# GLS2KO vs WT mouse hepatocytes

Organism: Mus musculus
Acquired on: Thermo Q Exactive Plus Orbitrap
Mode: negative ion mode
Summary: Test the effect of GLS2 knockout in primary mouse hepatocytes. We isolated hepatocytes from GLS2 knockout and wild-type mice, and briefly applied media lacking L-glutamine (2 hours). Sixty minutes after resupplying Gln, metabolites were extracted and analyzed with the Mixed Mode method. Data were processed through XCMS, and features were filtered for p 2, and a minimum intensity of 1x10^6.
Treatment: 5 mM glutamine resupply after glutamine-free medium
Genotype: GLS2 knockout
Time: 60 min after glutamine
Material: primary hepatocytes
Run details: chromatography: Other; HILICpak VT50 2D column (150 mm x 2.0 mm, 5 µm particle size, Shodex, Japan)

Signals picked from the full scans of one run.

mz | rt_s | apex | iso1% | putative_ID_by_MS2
245.0431 | 666 | 5.4e5 | - | C6H14O8P-
98.9491 | 670 | 5.3e6 | 0 |
75.0087 | 673 | 3.6e6 | - |
127.0510 | 678 | 5.8e5 | - |
126.7588 | 681 | 7.0e5 | - |
75.0087 | 682 | 3.9e6 | - |
380.7144 | 682 | 3.4e6 | - |
85.0043 | 682 | 2.8e6 | 2 |
92.0254 | 682 | 1.6e6 | - |
83.0251 | 682 | 5.1e5 | - |
126.9050 | 683 | 7.4e7 | - |
100.9461 | 683 | 1.9e6 | - |
69.0094 | 683 | 7.9e5 | 3 |
103.0401 | 683 | 7.4e5 | - | C4H7O3-
75.0088 | 687 | 3.7e6 | - |
126.9050 | 688 | 7.4e7 | - |
100.9461 | 698 | 1.8e6 | - |
75.0087 | 699 | 3.8e6 | - |
127.0511 | 702 | 8.0e5 | - |
126.7587 | 704 | 8.6e5 | - |
127.0510 | 705 | 4.3e5 | - |
92.0254 | 712 | 1.6e6 | - |
127.0511 | 720 | 5.0e5 | - |
126.7586 | 730 | 5.6e5 | - |
127.0510 | 730 | 5.0e5 | - |
92.0254 | 735 | 1.6e6 | - | C4H2N3-
126.7586 | 751 | 6.0e5 | - |
127.0511 | 753 | 5.2e5 | - |
126.7588 | 755 | 4.6e5 | - |
127.0513 | 761 | 5.1e5 | - |
126.7588 | 772 | 6.4e5 | - |
127.0510 | 775 | 6.0e5 | - |
127.0510 | 786 | 6.9e5 | - |
372.9364 | 787 | 5.1e5 | 3 |
127.0510 | 792 | 7.2e5 | - |
126.7586 | 793 | 6.9e5 | - |
126.7590 | 795 | 7.4e5 | - |
127.0512 | 796 | 5.2e5 | - |
127.0511 | 803 | 4.2e5 | - |
126.9050 | 808 | 8.4e7 | - |
100.9461 | 808 | 2.6e6 | - |
270.8121 | 808 | 5.2e5 | - |
98.9491 | 811 | 7.8e6 | - |
75.0087 | 811 | 4.6e6 | - |
85.0043 | 811 | 2.7e6 | - | C2HN2O2-
103.0401 | 811 | 8.1e5 | - | C4H7O3-
126.7587 | 811 | 6.2e5 | - |
83.0251 | 811 | 5.1e5 | - |
126.7589 | 829 | 7.8e5 | - |
127.0509 | 839 | 6.2e5 | - |
126.7590 | 839 | 5.1e5 | - |
126.7588 | 842 | 5.6e5 | - |
127.0512 | 847 | 4.1e5 | - |
145.0618 | 854 | 4.1e5 | - |
126.7588 | 854 | 6.9e5 | - |
126.7592 | 855 | 6.1e5 | - |
127.0519 | 855 | 4.4e5 | - |
126.7586 | 865 | 5.1e5 | - |
127.0509 | 867 | 8.6e5 | - |
126.9050 | 868 | 8.7e7 | - |
371.9332 | 868 | 8.5e6 | - |
172.0980 | 868 | 1.3e6 | 8 | C8H14NO3-
102.0560 | 868 | 6.1e5 | - |
126.7589 | 871 | 5.7e5 | - |
112.9856 | 877 | 6.9e6 | 2 |
145.0618 | 877 | 1.0e6 | - |
102.9568 | 877 | 4.0e5 | - |
327.9067 | 879 | 2.9e6 | 3 |
341.9224 | 880 | 6.0e5 | 5 |
127.0513 | 881 | 5.2e5 | - |
126.7587 | 896 | 9.2e5 | - |
127.0509 | 896 | 8.2e5 | - |
69.0094 | 898 | 6.7e5 | - |
127.0510 | 907 | 6.5e5 | - |
126.7586 | 912 | 7.0e5 | - |
75.0087 | 915 | 4.5e6 | - |
126.7586 | 919 | 5.0e5 | - |
98.9491 | 925 | 6.8e6 | 0 |
126.7588 | 925 | 5.6e5 | - |
126.7587 | 935 | 4.0e5 | - |
126.7589 | 945 | 6.1e5 | - |
127.0510 | 946 | 6.0e5 | - |
127.0510 | 949 | 6.9e5 | - |
126.7586 | 949 | 7.7e5 | - |
127.0508 | 967 | 5.8e5 | - |
126.7585 | 967 | 5.6e5 | - |
75.0087 | 972 | 4.2e6 | 2 |
174.0771 | 972 | 1.4e6 | - | C7H12NO4-
126.7591 | 972 | 5.5e5 | - |
127.0510 | 978 | 6.6e5 | - |
126.7585 | 978 | 6.3e5 | - |
228.0643 | 999 | 1.7e6 | 6 |
168.0431 | 999 | 1.2e6 | 4 | C4H11NO4P-
127.0510 | 1013 | 5.2e5 | - |
127.0510 | 1018 | 4.1e5 | - |
126.7586 | 1038 | 4.9e5 | - |
127.0510 | 1042 | 5.3e5 | - |
126.9049 | 1047 | 7.8e7 | - |
146.0458 | 1047 | 1.3e7 | 0 |
98.9491 | 1047 | 8.1e6 | - |
371.9331 | 1047 | 6.2e6 | 6 |
100.9461 | 1047 | 2.7e6 | - |
102.0560 | 1047 | 1.4e6 | 4 |
128.0352 | 1047 | 1.2e6 | 5 |
147.0492 | 1047 | 7.0e5 | 14 |
295.9402 | 1047 | 6.5e5 | 5 |
214.0334 | 1047 | 6.4e5 | 6 | C6H9NNaO6-
168.0278 | 1047 | 5.2e5 | - |
315.0811 | 1047 | 5.0e5 | - |
236.0152 | 1047 | 4.0e5 | - |
75.0087 | 1048 | 4.1e6 | - |
98.0248 | 1048 | 9.6e5 | 4 |
126.7586 | 1052 | 5.5e5 | - |
127.0510 | 1075 | 4.3e5 | - |
126.7586 | 1080 | 4.8e5 | - |
126.9050 | 1100 | 7.5e7 | - |
276.7992 | 1100 | 9.8e6 | - |
132.0301 | 1100 | 1.2e6 | 4 |
127.0510 | 1102 | 5.9e5 | - |
126.7589 | 1104 | 4.2e5 | - |
85.0043 | 1108 | 2.2e6 | - | C2HN2O2-
126.7588 | 1111 | 5.2e5 | - |
127.0509 | 1113 | 4.1e5 | - |
127.0509 | 1118 | 4.1e5 | - |
126.7586 | 1130 | 5.2e5 | - |
127.0511 | 1132 | 4.4e5 | - |
292.7732 | 1138 | 4.5e5 | - |
127.0509 | 1145 | 5.6e5 | - |
126.7587 | 1147 | 6.5e5 | - |
194.8924 | 1148 | 5.8e5 | - |
112.9856 | 1153 | 4.1e6 | - | C2F3O2-
126.7587 | 1167 | 4.2e5 | - |
127.0516 | 1169 | 4.0e5 | - |
126.7590 | 1172 | 4.7e5 | - |
127.0512 | 1173 | 4.9e5 | - |
126.7587 | 1182 | 4.0e5 | - |
127.0510 | 1185 | 4.9e5 | - |
126.7592 | 1189 | 5.4e5 | - |
126.7586 | 1193 | 4.2e5 | - |
126.7589 | 1206 | 5.4e5 | - |
345.0800 | 1209 | 4.5e5 | 9 |
75.0087 | 1214 | 3.7e6 | - |
126.7588 | 1214 | 5.8e5 | - |
127.0515 | 1219 | 4.1e5 | - |
248.8432 | 1221 | 1.1e6 | - |
85.0044 | 1225 | 2.3e6 | - |
92.0254 | 1225 | 1.0e6 | - | C4H2N3-
69.0094 | 1225 | 5.8e5 | - |
127.0511 | 1237 | 4.4e5 | - |
327.9067 | 1251 | 2.0e6 | 3 |
341.9225 | 1251 | 4.8e5 | - |
126.7587 | 1253 | 6.4e5 | - |
127.0508 | 1253 | 5.6e5 | - |
307.0800 | 1274 | 4.3e5 | 8 |
328.0588 | 1275 | 5.9e5 | - |
306.0767 | 1281 | 3.9e6 | - |
433.9893 | 1281 | 6.7e5 | 9 |
127.0510 | 1288 | 4.3e5 | - |
126.7588 | 1288 | 4.2e5 | - |
126.7586 | 1324 | 4.4e5 | - |
276.7993 | 1337 | 6.1e6 | - |
126.7588 | 1341 | 4.3e5 | - |
248.8433 | 1345 | 1.1e6 | - |
343.9772 | 1350 | 4.8e5 | 6 |
327.9068 | 1355 | 8.9e6 | 4 |
380.7144 | 1355 | 5.9e6 | - |
341.9225 | 1355 | 4.5e6 | 4 |
216.9285 | 1355 | 8.5e5 | - |
355.9381 | 1355 | 6.5e5 | 7 |
96.9696 | 1357 | 3.3e7 | 0 |
224.8820 | 1357 | 1.5e6 | - |
292.9235 | 1357 | 1.4e6 | - |
412.8827 | 1358 | 1.0e6 | - |
194.9465 | 1360 | 1.1e7 | 0 |
176.9359 | 1360 | 6.9e6 | - |
78.9590 | 1360 | 5.6e6 | 0 |
85.0044 | 1367 | 2.1e6 | - | C2HN2O2-
314.9055 | 1367 | 1.3e6 | - |
96.9605 | 1367 | 7.9e5 | - |
98.9490 | 1374 | 2.4e7 | - |
100.9460 | 1374 | 8.0e6 | 0 |
299.9507 | 1374 | 1.7e6 | 4 |
313.9663 | 1374 | 7.5e5 | - |
164.9570 | 1374 | 6.3e5 | - |
171.0064 | 1384 | 4.4e6 | 3 |
268.9832 | 1384 | 1.2e6 | - |
78.9591 | 1389 | 2.1e6 | - |
145.0506 | 1393 | 9.1e5 | 5 | C6H9O4-
117.0194 | 1393 | 8.4e5 | 4 | C4H5O4-
165.0193 | 1393 | 5.8e5 | 9 |
147.0299 | 1393 | 5.7e5 | 5 |
127.0511 | 1398 | 5.1e5 | - |
126.7587 | 1399 | 5.6e5 | - |
343.9772 | 1399 | 5.2e5 | - |
127.0511 | 1401 | 4.8e5 | - |
270.8122 | 1404 | 4.1e5 | - |
75.0087 | 1406 | 4.7e6 | 2 |
371.9332 | 1408 | 6.6e6 | 6 |
127.0510 | 1409 | 5.5e5 | - |
127.0512 | 1421 | 7.3e5 | - |
126.7592 | 1426 | 4.5e5 | - |
92.0254 | 1435 | 9.0e5 | - | C4H2N3-
75.0087 | 1436 | 4.8e6 | - |
85.0044 | 1436 | 1.9e6 | - | C2HN2O2-
133.0142 | 1439 | 2.9e7 | 5 |
115.0037 | 1439 | 2.2e6 | 4 |
282.9085 | 1439 | 6.4e5 | 4 |
89.0245 | 1439 | 6.1e5 | 3 |
260.9265 | 1440 | 4.3e5 | 5 |
126.7587 | 1441 | 4.4e5 | - |
126.9050 | 1457 | 6.5e7 | - |
188.0565 | 1462 | 5.4e5 | 8 | N-acetyl-dl-glutamic acid, C7H11NO5 [M-H]-
75.0087 | 1477 | 4.2e6 | - |
126.9050 | 1478 | 6.8e7 | - |
276.7993 | 1478 | 8.0e6 | - |
98.9491 | 1478 | 7.0e6 | - |
85.0043 | 1478 | 2.0e6 | - | C2HN2O2-
248.8433 | 1478 | 1.3e6 | - |
250.8404 | 1478 | 4.0e5 | - |
127.0509 | 1498 | 5.8e5 | - |
126.7588 | 1499 | 5.4e5 | - |
75.0087 | 1526 | 4.1e6 | - |
126.7587 | 1530 | 4.2e5 | - |
127.0510 | 1535 | 4.3e5 | - |
98.9491 | 1537 | 5.6e6 | - |
75.0088 | 1537 | 4.1e6 | - |
92.0255 | 1537 | 8.0e5 | - | C4H2N3-
69.0095 | 1537 | 4.2e5 | - |
126.7589 | 1538 | 4.7e5 | - |
346.0563 | 1543 | 8.9e5 | 9 | C10H13N5O7P-
126.9050 | 1552 | 5.8e7 | - |
98.9491 | 1552 | 6.5e6 | - |
100.9461 | 1552 | 2.1e6 | - |
127.0510 | 1555 | 4.2e5 | - |
75.0088 | 1561 | 4.2e6 | 0 |
85.0044 | 1561 | 1.9e6 | - |
92.0255 | 1561 | 8.3e5 | - | C4H2N3-
127.0509 | 1579 | 4.3e5 | - |
662.1042 | 1585 | 5.0e5 | 22 |
75.0088 | 1592 | 4.1e6 | - |
75.0088 | 1608 | 4.3e6 | - |
92.0255 | 1608 | 9.0e5 | - | C4H2N3-
126.7588 | 1614 | 4.1e5 | - |
127.0511 | 1618 | 4.0e5 | - |
127.0511 | 1639 | 4.0e5 | - |
85.0044 | 1656 | 2.0e6 | - | C2HN2O2-
127.0511 | 1669 | 5.1e5 | - |
75.0087 | 1681 | 4.1e6 | - |
85.0044 | 1681 | 1.9e6 | - | C2HN2O2-
69.0094 | 1681 | 4.4e5 | - |
100.9461 | 1700 | 2.0e6 | - |
126.9050 | 1706 | 6.2e7 | - |
276.7993 | 1706 | 8.4e6 | - |
98.9491 | 1706 | 6.1e6 | - |
248.8433 | 1706 | 1.4e6 | - |
380.7145 | 1706 | 1.2e6 | - |
250.8404 | 1706 | 4.1e5 | - |
102.0561 | 1706 | 4.1e5 | - |
126.7588 | 1717 | 4.9e5 | - |
89.0245 | 1727 | 4.8e5 | - |
127.0510 | 1729 | 4.1e5 | - |
112.9857 | 1731 | 2.3e6 | - | C2F3O2-
127.0512 | 1752 | 4.3e5 | - |
174.9561 | 1765 | 4.3e6 | 3 |
85.0043 | 1767 | 1.6e6 | - |
75.0087 | 1768 | 3.7e6 | - |
89.0244 | 1775 | 5.1e5 | - |
126.9050 | 1781 | 4.0e7 | - |
98.9491 | 1781 | 2.6e6 | - |
85.0044 | 1787 | 1.5e6 | - |
89.0244 | 1798 | 5.9e5 | - |
75.0087 | 1801 | 4.5e6 | - |
126.9050 | 1810 | 3.4e7 | - |
75.0088 | 1810 | 4.6e6 | - |
100.9461 | 1810 | 5.7e5 | - |
75.0087 | 1856 | 5.1e6 | - |
89.0244 | 1856 | 7.8e5 | - |
85.0044 | 1857 | 1.6e6 | - |
316.7394 | 1862 | 7.6e5 | - |
75.0088 | 1876 | 5.3e6 | - |
112.9857 | 1876 | 2.2e6 | - | C2F3O2-
224.9031 | 1876 | 9.2e5 | - |
194.8925 | 1876 | 6.6e5 | - |
92.0255 | 1876 | 5.2e5 | - |
75.0088 | 1901 | 4.9e6 | - |
89.0245 | 1901 | 9.1e5 | - |
611.1475 | 1926 | 1.9e6 | 22 |
191.0198 | 1927 | 2.0e6 | 6 |
98.9491 | 1931 | 9.9e5 | - |
75.0088 | 1937 | 4.3e6 | - |
126.9050 | 1939 | 2.3e7 | - |
276.7993 | 1939 | 1.1e6 | - |
380.7145 | 1939 | 4.1e5 | - |
224.9031 | 1940 | 8.0e5 | 2 |
75.0087 | 1958 | 4.4e6 | - |
75.0087 | 1985 | 5.0e6 | - |
85.0044 | 1985 | 1.5e6 | - | C2HN2O2-
194.8925 | 1985 | 6.4e5 | 1 |
316.7394 | 1990 | 4.0e5 | - |
75.0087 | 2018 | 4.6e6 | - |
112.9857 | 2018 | 2.2e6 | - |
89.0244 | 2039 | 1.3e6 | 3 |
126.9050 | 2068 | 1.5e7 | - |
75.0087 | 2068 | 3.9e6 | - |
89.0244 | 2068 | 1.3e6 | - |
85.0043 | 2068 | 1.1e6 | - |
75.0087 | 2075 | 4.2e6 | - |
112.9857 | 2075 | 2.0e6 | - | C2F3O2-
85.0044 | 2075 | 1.1e6 | - | C2HN2O2-
89.0244 | 2093 | 1.4e6 | 3 |
75.0088 | 2097 | 3.2e6 | - |
126.9050 | 2133 | 1.2e7 | - |
89.0244 | 2134 | 1.4e6 | - |
85.0044 | 2162 | 4.2e5 | - | C2HN2O2-
75.0088 | 2187 | 3.1e6 | - |
112.9857 | 2187 | 1.7e6 | - | C2F3O2-
126.9050 | 2292 | 9.6e6 | - |
89.0245 | 2292 | 1.8e6 | 3 |
75.0087 | 2320 | 2.5e6 | - |
112.9857 | 2321 | 1.5e6 | - |
75.0087 | 2330 | 2.4e6 | - |
89.0244 | 2330 | 1.4e6 | - |
112.9857 | 2330 | 1.4e6 | - |
112.9857 | 2344 | 1.4e6 | - |
89.0245 | 2347 | 1.5e6 | - |
75.0088 | 2360 | 2.5e6 | - |
126.9050 | 2407 | 8.8e6 | - |
89.0244 | 2407 | 1.5e6 | - |
75.0087 | 2535 | 2.7e6 | - |
89.0244 | 2535 | 1.7e6 | 4 |
112.9857 | 2535 | 1.7e6 | - | C2F3O2-
112.9857 | 2868 | 1.5e6 | 2 |
293.1760 | 2903 | 6.3e5 | 16 |
316.7395 | 2905 | 6.6e5 | - |
102.0561 | 2905 | 6.3e5 | 4 |
119.0351 | 2905 | 4.6e5 | 3 | C4H7O4-
197.8081 | 2905 | 4.1e5 | - |
75.0088 | 2906 | 6.5e6 | 2 |
89.0244 | 2906 | 2.4e6 | 3 |
174.0772 | 2906 | 1.7e6 | 7 | C7H12NO4-
171.0664 | 2906 | 5.8e5 | 7 |
117.0194 | 2906 | 4.7e5 | - | C4H5O4-
252.1004 | 2909 | 6.9e5 | 11 |
182.9887 | 2910 | 4.9e5 | 2 |
194.0823 | 2914 | 1.7e6 | 9 | C10H12NO3-
85.0044 | 2915 | 2.2e6 | 2 | C2HN2O2-
193.0870 | 2917 | 5.8e5 | 11 |
563.5548 | 2920 | 6.4e5 | - |
371.9332 | 2923 | 5.6e6 | - |
276.7993 | 2923 | 1.5e6 | - |
126.7592 | 2923 | 4.8e5 | - |
138.0197 | 2924 | 4.2e5 | 7 |
301.9897 | 2929 | 5.7e5 | - |
248.8433 | 2929 | 4.3e5 | - |
144.9647 | 2934 | 2.4e6 | - |
380.7145 | 2937 | 2.4e6 | - |
226.8304 | 2938 | 7.2e5 | - |
92.0254 | 2942 | 8.5e5 | - | C4H2N3-
126.9050 | 2943 | 5.2e7 | - |
327.9068 | 2944 | 9.0e6 | - |
341.9225 | 2944 | 3.4e6 | 5 |
254.8173 | 2944 | 4.6e5 | - |
325.1846 | 2945 | 1.1e6 | 16 |
355.9382 | 2948 | 5.9e5 | - |
168.9894 | 2948 | 4.2e5 | - |
126.7587 | 2948 | 4.0e5 | - |
311.1689 | 2949 | 1.4e6 | 15 | C17H27O3S-
148.9525 | 2950 | 9.2e5 | - | CHF3O3S [M-H]-
297.1531 | 2954 | 5.6e5 | 18 | C16H25O3S-
343.9771 | 2955 | 9.4e5 | 6 |
299.9506 | 2961 | 3.4e6 | 4 |
313.9663 | 2961 | 1.3e6 | - |
318.0181 | 2961 | 8.0e5 | - |
316.0210 | 2962 | 1.3e6 | - |
373.9903 | 2963 | 1.1e6 | 6 |
98.9491 | 2966 | 2.9e8 | 0 |
271.9945 | 2966 | 1.8e7 | 4 |
286.0103 | 2966 | 8.2e6 | 4 |
300.0260 | 2966 | 3.4e6 | 5 |
275.9887 | 2966 | 1.6e6 | 5 |
102.9502 | 2966 | 7.6e5 | - |
290.0044 | 2966 | 7.5e5 | 4 |
82.9542 | 2966 | 6.5e5 | - |
100.8422 | 2966 | 6.4e5 | - |
101.0494 | 2966 | 6.1e5 | - |
313.9663 | 2974 | 1.5e6 | 4 |
220.8873 | 2974 | 7.3e5 | - |
222.8844 | 2974 | 4.3e5 | - |
299.9506 | 2975 | 4.1e6 | 4 |
99.0495 | 2975 | 5.0e5 | - |
127.0509 | 2975 | 4.6e5 | - |
343.9771 | 2976 | 8.8e5 | 6 |
126.7586 | 2976 | 4.2e5 | - |
112.9856 | 2978 | 7.2e5 | - |
248.8433 | 2979 | 4.7e5 | - |
127.0510 | 2982 | 8.9e5 | - |
126.7588 | 2983 | 6.9e5 | - |
126.7594 | 2985 | 4.5e5 | - |
126.7588 | 2990 | 8.5e5 | - |
127.0509 | 2992 | 7.9e5 | - |
